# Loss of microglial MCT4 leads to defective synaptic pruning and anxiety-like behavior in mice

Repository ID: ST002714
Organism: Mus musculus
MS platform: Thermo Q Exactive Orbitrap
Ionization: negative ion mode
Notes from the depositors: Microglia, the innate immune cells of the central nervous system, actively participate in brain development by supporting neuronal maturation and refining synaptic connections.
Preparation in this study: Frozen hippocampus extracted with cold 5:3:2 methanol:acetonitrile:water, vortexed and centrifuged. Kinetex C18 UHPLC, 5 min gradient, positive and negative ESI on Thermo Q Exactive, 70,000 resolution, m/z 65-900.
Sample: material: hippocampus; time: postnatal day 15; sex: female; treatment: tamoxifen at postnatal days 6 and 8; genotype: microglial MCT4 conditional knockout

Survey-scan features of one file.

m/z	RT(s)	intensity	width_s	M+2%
564.975	33	5.9e4	1	-
466.998	33	5.0e4	2	-
662.952	33	4.8e4	1	-
80.962	33	4.3e4	2	-
178.939	33	3.0e4	2	-
86.760	33	2.9e4	2	-
253.049	34	9.1e4	2	-
241.011	34	9.0e4	3	-
111.007	34	8.5e4	5	-
371.014	34	7.0e4	1	-
233.077	34	6.1e4	3	-
341.999	34	6.1e4	2	-
258.038	34	5.7e4	2	-
363.034	34	5.4e4	4	-
203.066	34	5.3e4	3	-
154.974	34	5.2e4	3	-
238.939	34	4.9e4	3	-
363.981	34	4.3e4	3	-
260.088	34	4.3e4	2	-
282.084	34	3.7e4	1	-
447.817	34	3.1e4	1	-
290.099	34	2.9e4	2	-
185.056	34	2.7e4	3	-
219.061	34	2.6e4	2	-
321.087	34	9.1e4	1	-
288.083	34	8.6e4	3	-
684.011	34	8.1e4	1	-
331.072	34	6.2e4	2	-
248.968	34	6.2e4	2	-
628.082	34	6.1e4	2	-
560.139	34	6.0e4	2	-
251.988	34	5.5e4	2	-
433.942	34	4.8e4	2	-
183.970	34	3.9e4	2	-
259.012	34	3.8e4	1	-
345.024	34	3.3e4	3	-
523.074	34	3.1e4	2	-
196.027	34	2.5e4	3	-
257.006	34	2.0e4	5	-
475.989	34	7.1e4	2	-
344.075	34	6.6e4	3	-
279.083	34	6.3e4	2	-
126.986	34	6.3e4	2	-
112.953	34	6.2e4	2	-
223.926	34	4.9e4	4	-
263.070	34	4.4e4	2	-
85.028	34	3.9e4	5	-
470.081	34	3.5e4	3	-
413.072	34	3.5e4	2	-
224.924	34	3.4e4	2	-
331.045	34	3.3e4	3	-
229.082	34	3.0e4	2	-
129.031	34	2.9e4	3	-
93.008	34	2.8e4	4	-
206.001	34	2.6e4	3	-
287.052	35	9.0e4	1	-
153.867	35	8.9e4	2	-
142.997	35	8.6e4	2	-
530.105	35	8.2e4	2	-
379.007	35	7.9e4	2	-
105.018	35	7.2e4	2	-
470.130	35	7.1e4	2	-
290.088	35	6.1e4	2	-
155.864	35	5.9e4	2	-
242.990	35	5.7e4	2	-
138.889	35	5.5e4	1	-
519.031	35	5.4e4	2	-
231.098	35	4.8e4	3	-
294.028	35	4.7e4	2	-
177.984	35	4.7e4	1	-
92.926	35	4.5e4	3	-
547.120	35	4.3e4	3	-
429.057	35	4.3e4	2	-
333.050	35	4.1e4	2	-
586.035	35	3.8e4	2	-
464.095	35	3.6e4	2	-
545.072	35	3.2e4	2	-
156.924	35	2.9e4	3	-
324.093	35	2.8e4	2	-
222.968	35	2.8e4	2	-
154.026	35	2.7e4	2	-
143.045	35	2.5e4	3	-
404.998	35	2.3e4	2	-
99.018	35	9.5e4	8	-
489.142	35	8.2e4	2	-
335.079	35	8.1e4	2	-
502.030	35	8.1e4	2	-
122.984	35	7.7e4	3	-
134.045	35	7.3e4	2	-
145.013	35	7.2e4	3	-
378.012	35	6.7e4	2	-
98.965	35	6.4e4	2	-
309.046	35	6.3e4	3	-
587.119	35	6.1e4	2	-
479.093	35	5.5e4	1	-
226.995	35	5.2e4	4	-
116.034	35	4.9e4	3	-
630.161	35	4.9e4	2	-
315.096	35	3.9e4	2	-
76.519	35	3.8e4	1	-
